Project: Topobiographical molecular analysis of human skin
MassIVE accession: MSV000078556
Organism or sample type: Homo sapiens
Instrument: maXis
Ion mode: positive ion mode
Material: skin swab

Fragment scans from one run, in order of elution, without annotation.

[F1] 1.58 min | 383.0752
{"mz": [221.0351,225.1056,241.0482,271.0940,331.2191,335.1229,349.2075,355.0087,363.2106,381.1045], "RelativeIntensity": [888,999,805,639,750,694,639,694,666,666]}

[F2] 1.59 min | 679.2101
{"mz": [122.9827,337.1035,337.1971,338.1066,339.1112,365.1328,366.1348,367.1346,383.0940,540.1243], "RelativeIntensity": [47,568,49,174,74,999,260,51,51,53]}

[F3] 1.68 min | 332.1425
{"mz": [89.9826,98.9916,105.0317,149.0585,149.0837,150.0608,207.0961,235.0606,281.0968,295.1937], "RelativeIntensity": [61,56,223,999,58,121,51,51,49,53]}

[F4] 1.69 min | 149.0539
{"mz": [99.0253,105.0321,115.0051,125.0218,126.0398,128.0162,130.0419,131.9976,135.0314,146.9938], "RelativeIntensity": [189,999,172,207,233,181,224,301,233,181]}

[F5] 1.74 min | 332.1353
{"mz": [97.0685,105.0317,129.8991,145.0166,149.0572,150.0618,151.0370,153.0571,195.1692,313.2717], "RelativeIntensity": [78,228,65,63,999,228,63,78,63,65]}

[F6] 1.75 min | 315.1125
{"mz": [105.0313,127.0372,149.0582,150.0600,161.0064,177.0915,207.1063,213.0945,281.0368,298.0242], "RelativeIntensity": [280,43,999,187,47,97,56,45,56,49]}

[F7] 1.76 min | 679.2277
{"mz": [117.0007,337.1012,338.1032,339.1129,340.9276,354.9975,365.1317,366.1362,367.1428,488.9669], "RelativeIntensity": [35,601,131,38,37,35,999,250,43,45]}

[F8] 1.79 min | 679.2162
{"mz": [188.9779,219.0885,308.9406,337.1009,338.1036,339.1081,365.1327,366.1360,484.0464,650.1799], "RelativeIntensity": [59,59,59,942,192,135,999,285,76,64]}

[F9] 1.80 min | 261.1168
{"mz": [128.9965,139.0483,160.0492,199.0013,205.1168,207.1349,217.0100,231.0481,252.0266,259.1142], "RelativeIntensity": [423,480,442,423,749,423,999,538,500,480]}

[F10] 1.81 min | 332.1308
{"mz": [105.0322,149.0576,150.0615,151.0645,276.0463,289.0177,313.1871,315.1176,316.1215,330.1986], "RelativeIntensity": [148,999,72,36,40,40,36,175,58,40]}

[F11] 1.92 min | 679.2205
{"mz": [337.1018,338.1046,360.0724,365.1328,366.1371,367.1350,379.0162,397.1648,579.2420,676.6638], "RelativeIntensity": [695,120,36,999,186,40,30,32,35,36]}

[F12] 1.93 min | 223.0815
{"mz": [105.0298,106.0319,119.0483,141.9598,160.0517,163.0741,165.0885,181.0281,189.1283,207.9913], "RelativeIntensity": [999,393,360,458,393,442,360,377,426,458]}

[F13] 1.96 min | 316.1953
{"mz": [105.0332,106.0361,119.0158,149.0579,150.0597,151.0394,153.0177,177.0873,216.1269,314.1723], "RelativeIntensity": [286,100,58,999,161,54,54,100,82,56]}

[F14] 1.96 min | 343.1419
{"mz": [105.0316,106.0337,143.0077,163.0734,164.0755,211.1660,281.9074,285.1782,326.9588,341.2740], "RelativeIntensity": [459,70,41,999,213,53,48,44,43,43]}

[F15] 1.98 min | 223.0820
{"mz": [103.0539,115.0521,117.0683,134.0512,141.9611,145.0669,152.0379,160.9888,187.0914,207.1036], "RelativeIntensity": [534,534,859,534,534,511,627,534,604,999]}

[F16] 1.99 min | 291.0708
{"mz": [119.0490,123.0427,139.0368,140.0411,147.0421,165.0532,166.0522,169.0492,207.0618,249.0710], "RelativeIntensity": [74,563,999,92,222,155,51,50,138,69]}

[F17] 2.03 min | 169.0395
{"mz": [80.9483,109.0265,109.0601,110.0741,111.0062,124.0145,126.0290,141.0531,142.0534,148.0126], "RelativeIntensity": [65,156,63,65,314,76,97,999,80,65]}

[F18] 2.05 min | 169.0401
{"mz": [109.0263,111.0056,111.0394,112.0094,126.0291,126.9565,133.0632,141.0524,142.0558,145.0501], "RelativeIntensity": [191,141,47,59,158,33,40,999,161,35]}

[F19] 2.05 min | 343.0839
{"mz": [99.0411,105.0319,110.0387,125.0218,145.0668,163.0733,164.0768,181.0478,182.0502,225.0423], "RelativeIntensity": [42,302,55,48,48,999,145,351,42,42]}

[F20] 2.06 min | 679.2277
{"mz": [181.0441,256.9744,337.1029,338.1052,355.0799,365.0735,365.1327,366.1357,378.8848,509.1837], "RelativeIntensity": [48,54,535,94,52,56,999,340,64,46]}

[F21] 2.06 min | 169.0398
{"mz": [93.0324,109.0257,111.0051,125.0585,126.0290,141.0525,142.0566,151.0391,152.1051,154.0272], "RelativeIntensity": [27,167,73,109,184,999,113,26,39,39]}

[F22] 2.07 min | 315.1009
{"mz": [105.0317,106.0319,123.0445,149.0182,149.0585,150.0603,177.0874,219.0621,313.1203,313.1577], "RelativeIntensity": [287,40,36,43,999,216,69,45,36,67]}

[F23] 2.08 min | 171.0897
{"mz": [109.0261,111.0064,125.0578,126.0280,129.0236,141.0520,151.0360,152.1057,161.0292,169.0458], "RelativeIntensity": [166,113,95,106,99,999,141,148,116,766]}

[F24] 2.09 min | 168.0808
{"mz": [115.0050,117.0891,120.0766,123.0401,125.0551,131.1057,141.0517,149.1151,150.1181,166.0863], "RelativeIntensity": [49,167,40,56,49,144,50,999,132,54]}

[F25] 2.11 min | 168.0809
{"mz": [106.0373,112.0437,117.0891,123.0423,131.1049,132.1087,133.0702,148.0757,149.1154,150.1174], "RelativeIntensity": [45,45,183,73,267,79,45,54,999,181]}

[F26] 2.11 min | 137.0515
{"mz": [94.0395,95.0421,103.0419,112.0430,113.9627,115.0029,121.0506,122.0327,127.0507,135.0152], "RelativeIntensity": [618,263,342,578,250,486,381,999,342,302]}

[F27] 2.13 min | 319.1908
{"mz": [149.0598,150.0613,171.0345,171.0974,172.0992,173.1053,207.1036,225.0825,239.0893,245.0748], "RelativeIntensity": [31,34,29,999,115,31,29,29,29,41]}

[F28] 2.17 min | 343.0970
{"mz": [105.0304,111.0400,126.0309,154.0623,163.0741,164.0766,181.0474,184.0728,185.0770,309.1717], "RelativeIntensity": [671,163,125,139,999,152,349,125,372,146]}

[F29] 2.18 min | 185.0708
{"mz": [95.0075,110.0365,111.0408,125.0574,139.0355,140.0426,153.0527,154.0594,155.0648,170.0545], "RelativeIntensity": [23,34,49,295,45,22,999,356,44,90]}

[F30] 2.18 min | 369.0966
{"mz": [109.0255,124.9485,170.0557,171.0966,185.0762,256.0671,274.0879,349.6873,366.1307,367.1380], "RelativeIntensity": [384,415,399,369,860,399,399,461,676,999]}
